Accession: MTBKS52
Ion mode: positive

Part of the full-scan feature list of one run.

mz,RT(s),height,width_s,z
149.959,732,5.1e0,7,-
113.522,732,5.1e0,5,-
112.963,732,1.0e1,7,-
113.078,732,3.0e0,5,-
423.347,733,1.1e1,6,-
327.245,733,4.4e0,4,-
102.127,733,4.1e0,9,-
502.380,733,4.1e0,4,-
173.980,733,3.0e0,3,-
176.986,733,2.0e0,4,-
449.293,733,6.1e0,3,-
165.991,734,1.4e1,6,-
101.967,734,4.1e0,6,-
113.018,734,2.5e1,33,-
182.977,735,2.8e1,5,-
145.965,735,1.8e1,4,-
169.981,735,1.1e1,3,-
185.990,735,4.1e0,4,-
434.260,735,2.0e0,4,-
101.012,736,6.1e0,4,-
145.961,737,1.9e1,4,-
128.955,737,1.8e1,17,-
454.301,737,1.6e1,6,-
113.964,738,2.9e1,9,-
241.895,738,1.9e1,5,-
100.013,739,1.4e1,6,-
239.900,739,6.7e0,6,-
416.318,739,3.0e0,6,-
137.967,739,1.1e1,4,-
335.262,739,1.0e1,5,-
169.982,739,8.1e0,3,-
151.952,739,6.1e0,5,-
114.975,739,5.5e0,4,-
112.973,739,5.1e0,2,-
630.676,739,2.0e0,7,-
137.970,740,1.1e1,5,-
109.018,740,4.1e0,3,-
126.976,740,4.1e0,5,-
100.959,740,4.1e0,5,-
141.988,740,2.8e1,10,-
142.991,740,9.9e0,6,-
579.298,740,5.1e0,5,-
327.253,741,9.1e0,7,-
340.361,741,6.1e0,4,-
100.964,741,5.1e0,5,-
140.471,741,3.0e0,3,-
130.970,741,2.1e1,3,-
156.996,741,1.4e1,2,-
415.295,741,9.1e0,5,-
117.960,742,1.3e1,8,-
114.016,742,5.1e0,15,-
110.021,742,3.5e1,17,-
112.520,742,2.6e1,15,-
126.968,742,1.1e1,3,-
124.961,742,6.1e0,7,-
109.519,742,4.1e0,5,-
393.329,742,4.1e0,5,-
178.998,744,1.3e1,3,-
445.325,744,3.0e0,3,-
468.399,744,4.1e0,2,-
272.908,744,4.1e0,4,-
523.366,745,2.2e1,6,-
102.507,745,6.1e0,3,-
112.089,745,3.0e0,7,-
154.975,745,1.6e1,4,-
144.987,745,8.1e0,3,-
130.968,746,1.9e1,6,-
145.966,746,1.5e1,3,-
102.012,746,3.0e0,6,-
113.967,747,3.7e1,12,-
101.072,747,1.5e1,6,-
101.011,747,7.1e0,3,-
371.283,747,5.1e0,3,-
109.031,747,4.1e0,4,-
138.983,748,1.0e1,4,-
103.959,748,5.1e0,7,-
116.985,748,4.1e0,4,-
517.379,749,7.9e0,5,-
102.136,749,4.1e0,4,-
279.169,749,9.1e0,3,-
163.999,750,5.1e0,2,-
100.955,750,4.5e0,3,-
140.998,751,2.8e1,7,-
102.509,751,4.1e0,3,-
116.970,751,3.0e0,6,-
243.890,751,1.9e1,8,-
223.993,751,1.6e1,3,-
213.893,751,4.1e0,4,-
522.372,752,3.7e1,8,-
149.027,752,2.7e1,4,-
112.964,753,9.0e0,3,-
101.014,753,8.7e0,3,-
282.921,753,5.1e0,3,-
273.173,753,4.1e0,4,-
145.962,753,1.6e1,5,-
109.970,753,7.1e0,3,-
313.913,754,7.1e0,5,-
109.966,754,4.1e0,4,-
109.030,754,3.0e0,5,-
114.973,754,4.1e0,2,-
225.002,754,4.1e0,4,-
182.964,755,2.4e1,3,-
165.989,755,1.4e1,10,-
101.965,755,3.0e0,6,-
112.520,755,2.4e1,17,-
474.361,755,6.1e0,2,-
101.076,756,1.1e1,3,-
188.000,756,4.1e0,6,-
141.992,756,2.2e1,4,-
429.326,756,1.8e1,4,-
101.511,756,7.2e0,3,-
102.030,756,7.1e0,5,-
103.951,756,2.0e0,4,-
561.412,757,5.1e0,4,-
101.011,758,5.1e0,6,-
156.993,758,1.3e1,3,-
108.968,758,4.1e0,7,-
101.961,758,3.0e0,3,-
522.357,759,2.8e1,9,-
424.377,759,8.1e0,5,-
276.048,759,6.1e0,7,-
163.996,759,6.1e0,7,-
100.962,759,5.1e0,3,-
112.098,759,3.0e0,3,-
335.241,759,3.0e0,5,-
130.970,759,1.2e1,6,-
286.910,759,8.1e0,6,-
363.312,759,7.3e0,4,-
517.385,759,6.3e0,3,-
322.860,759,2.0e0,6,-
256.921,760,1.5e1,3,-
279.160,760,6.1e0,4,-
113.968,760,3.1e1,5,-
186.966,760,3.0e1,4,-
100.015,760,1.4e1,11,-
127.965,760,2.0e0,5,-
407.362,761,7.1e0,2,-
471.248,761,2.0e0,5,-
337.276,761,2.2e1,4,-
509.298,761,1.3e1,5,-
304.909,761,2.0e0,5,-
112.964,762,9.6e0,6,-
313.904,762,8.1e0,4,-
101.971,762,5.5e0,5,-
149.025,763,2.5e1,9,-
142.991,763,1.2e1,4,-
101.017,763,7.1e0,5,-
340.357,763,6.1e0,5,-
110.950,763,5.1e0,6,-
109.030,763,4.1e0,4,-
185.987,763,5.1e0,5,-
114.978,763,5.1e0,3,-
112.521,764,2.6e1,12,-
144.983,764,1.0e1,5,-
101.075,764,1.0e1,4,-
137.962,764,8.4e0,4,-
146.987,764,6.0e0,7,-
130.011,764,4.1e0,3,-
426.813,764,2.0e0,4,-
243.888,764,2.9e1,7,-
140.995,765,2.6e1,11,-
337.282,765,3.5e1,5,-
114.016,765,7.7e0,3,-
256.905,765,6.2e0,6,-
102.511,765,4.1e0,4,-
182.971,766,3.5e1,9,-
313.918,766,9.9e0,3,-
645.629,766,2.0e0,3,-
159.970,766,6.1e0,7,-
429.332,767,2.5e1,6,-
117.964,767,1.8e1,4,-
512.415,767,1.0e1,5,-
103.964,767,6.1e0,3,-
108.521,767,3.0e0,4,-
178.996,767,8.2e0,4,-
114.973,767,4.1e0,5,-
110.527,767,4.1e0,4,-
125.967,768,9.7e0,6,-
243.891,768,2.0e1,6,-
130.965,768,1.1e1,10,-
140.947,768,5.1e0,3,-
102.005,768,3.0e0,5,-
815.568,768,2.0e0,5,-
101.069,769,1.1e1,5,-
102.129,769,7.1e0,5,-
124.958,769,6.4e0,4,-
110.020,769,3.5e1,47,-
165.990,769,2.0e1,4,-
146.982,769,3.0e0,4,-
529.260,769,2.0e0,6,-
451.367,770,6.1e0,7,-
242.888,770,6.1e0,5,-
395.361,770,5.1e0,3,-
108.959,770,5.2e0,4,-
114.514,770,3.0e0,4,-
109.522,771,2.0e0,5,-
115.966,771,3.7e1,19,-
100.014,771,1.7e1,19,-
158.004,771,1.1e1,4,-
254.943,771,2.0e0,4,-
182.966,772,2.7e1,5,-
154.967,772,1.2e1,7,-
101.507,772,9.1e0,11,-
363.319,773,1.2e1,7,-
112.208,773,2.0e0,4,-
407.348,773,1.1e1,4,-
124.963,773,7.1e0,4,-
282.907,773,6.1e0,5,-
147.936,773,2.0e0,4,-
139.467,774,3.0e0,3,-
113.970,774,3.2e1,12,-
112.102,774,4.1e0,3,-
436.347,775,2.0e0,3,-
186.980,775,3.3e1,8,-
108.961,775,6.0e0,3,-
145.955,776,1.7e1,3,-
125.967,776,1.1e1,5,-
113.966,776,2.8e1,17,-
130.972,776,1.0e1,9,-
241.882,777,1.6e1,5,-
141.961,778,3.3e1,3,-
142.996,778,1.4e1,4,-
110.521,778,4.1e0,4,-
112.519,779,2.6e1,17,-
429.330,779,1.5e1,7,-
165.992,779,1.4e1,5,-
159.975,779,6.1e0,4,-
575.403,779,3.0e0,5,-
144.981,780,8.5e0,6,-
147.953,780,5.1e0,4,-
163.964,780,3.0e0,2,-
662.663,780,3.0e0,4,-
223.990,780,2.3e1,11,-
291.885,781,5.1e0,5,-
364.276,781,3.0e0,5,-
112.111,781,2.0e0,5,-
182.972,781,2.9e1,5,-
111.652,781,2.0e0,4,-
215.894,782,5.1e0,3,-
128.958,782,1.3e1,5,-
109.983,782,2.0e0,5,-
165.988,783,1.5e1,7,-
102.130,783,7.6e0,3,-
108.970,783,6.1e0,4,-
289.905,783,3.0e0,4,-
137.970,783,1.2e1,4,-
429.320,784,1.1e1,6,-
108.023,784,4.1e0,3,-
124.951,784,4.1e0,6,-
287.910,784,3.0e0,4,-
333.214,784,2.0e0,4,-
142.991,784,2.3e1,4,-
678.475,784,4.1e0,3,-
201.981,785,6.1e0,4,-
146.956,785,4.1e0,4,-
149.953,785,4.1e0,4,-
114.968,786,4.1e0,5,-
507.345,786,4.1e0,4,-
370.343,786,3.8e0,4,-
111.980,786,1.0e1,5,-
252.858,786,2.0e0,3,-
483.441,787,2.0e0,4,-
115.969,788,2.3e1,5,-
110.979,788,7.5e0,3,-
109.519,788,6.1e0,4,-
130.009,788,4.1e0,3,-
472.351,788,4.1e0,2,-
113.063,788,3.0e0,5,-
209.021,788,2.0e0,4,-
139.474,788,2.0e0,4,-
284.912,788,1.5e1,6,-
284.925,789,1.2e1,4,-
101.014,789,8.1e0,4,-
140.468,789,3.0e0,3,-
141.999,789,2.5e1,4,-
178.987,789,6.1e0,5,-
102.098,789,5.1e0,5,-
165.991,790,1.6e1,5,-
100.964,790,6.1e0,3,-
836.553,790,3.0e0,4,-
100.014,791,1.5e1,9,-
341.273,791,1.0e1,6,-
101.084,791,5.1e0,5,-
139.474,791,2.0e0,4,-
114.017,792,1.1e1,8,-
182.200,792,5.1e0,4,-
146.972,792,4.1e0,3,-
112.520,792,2.9e1,44,-
154.973,792,1.7e1,7,-
112.092,792,4.1e0,4,-
165.987,793,1.6e1,8,-
146.996,793,5.1e0,5,-
113.153,793,2.0e0,4,-
482.431,793,3.0e0,5,-
385.321,794,4.1e0,6,-
315.808,794,3.0e0,5,-
451.159,794,3.0e0,5,-
243.892,795,3.1e1,16,-
156.994,795,1.3e1,6,-
101.508,795,1.0e1,6,-
110.976,795,7.1e0,3,-
112.968,795,5.1e0,5,-
363.308,795,3.0e0,6,-
158.005,795,5.1e0,6,-
102.091,795,3.0e0,5,-
354.940,795,2.0e0,5,-
174.989,796,3.0e0,3,-
140.470,796,4.1e0,6,-
111.575,796,3.0e0,6,-
113.968,797,2.4e1,18,-
101.016,797,6.1e0,6,-
140.961,797,1.2e1,5,-
128.954,797,1.1e1,8,-
137.970,797,1.1e1,4,-
511.231,797,3.0e0,4,-
275.863,797,2.0e0,3,-
540.211,798,5.1e0,3,-
141.960,798,2.5e1,6,-
313.905,798,1.0e1,5,-
182.191,798,5.1e0,9,-
539.199,799,2.9e1,13,-
142.997,799,1.5e1,5,-
152.991,799,2.0e0,4,-
158.966,799,3.1e1,7,-
337.276,799,1.8e1,4,-
100.015,799,1.4e1,5,-
125.968,799,1.1e1,4,-
149.020,799,6.1e0,4,-
274.849,799,6.1e0,4,-
268.897,799,4.1e0,3,-
270.101,800,2.5e1,4,-
243.889,800,2.4e1,3,-
101.075,800,1.8e1,10,-
526.442,800,9.1e0,7,1
115.969,800,2.3e1,11,-
256.923,800,1.3e1,6,-
101.973,800,3.0e0,4,-
244.887,801,6.1e0,2,-
108.967,801,3.0e0,7,-
145.956,801,2.2e1,7,-
113.512,801,4.1e0,4,-
109.020,801,2.0e0,5,-
138.976,802,1.1e1,5,-
178.990,802,1.0e1,5,-
159.971,802,8.1e0,5,-
282.928,802,7.7e0,4,-
258.904,802,5.5e0,4,-
116.970,802,3.0e0,4,-
270.891,802,3.0e0,4,-
185.995,803,8.1e0,7,-
113.516,803,3.0e0,5,-
541.187,803,1.3e1,4,-
101.508,803,1.0e1,12,-
685.108,803,5.1e0,3,-
111.085,804,3.0e0,4,-
643.122,804,3.0e0,4,-
110.898,804,2.0e0,5,-
158.964,804,2.2e1,8,-
149.952,804,4.1e0,4,-
110.525,805,6.1e0,5,-
111.982,805,6.1e0,4,-
111.816,805,4.3e0,7,-
113.017,805,3.1e1,38,-
186.981,805,2.9e1,4,-
483.273,805,2.1e1,5,-
111.118,805,6.1e0,8,-
172.992,805,4.1e0,3,-
491.281,806,4.1e0,3,-
312.266,806,3.5e1,3,-
447.260,807,3.6e1,9,-
100.014,807,1.4e1,7,-
153.959,808,7.1e0,6,-
313.921,808,7.1e0,4,-
128.956,808,1.3e1,3,-
149.025,808,9.3e0,6,-
125.968,809,8.1e0,8,-
101.042,809,3.0e0,4,-
154.975,810,1.5e1,3,-
538.187,810,4.1e0,4,-
225.003,810,6.1e0,3,-
108.025,810,4.1e0,8,-
444.859,810,2.0e0,4,-
443.338,811,1.2e1,8,-
117.958,811,1.2e1,7,-
130.973,811,6.5e0,5,-
270.597,811,5.1e0,8,-
313.392,811,2.0e0,4,-
188.981,811,4.1e0,5,-
101.973,812,5.1e0,6,-
306.909,812,3.0e0,4,-
578.204,812,1.1e1,2,-
622.621,812,4.1e0,5,-
101.074,813,1.6e1,10,-
114.018,813,1.0e1,6,-
113.516,813,4.1e0,5,-
521.508,813,2.0e0,6,-
447.253,813,2.3e1,4,-
113.968,813,1.9e1,16,-
541.190,813,1.3e1,8,-
102.034,813,4.1e0,7,-
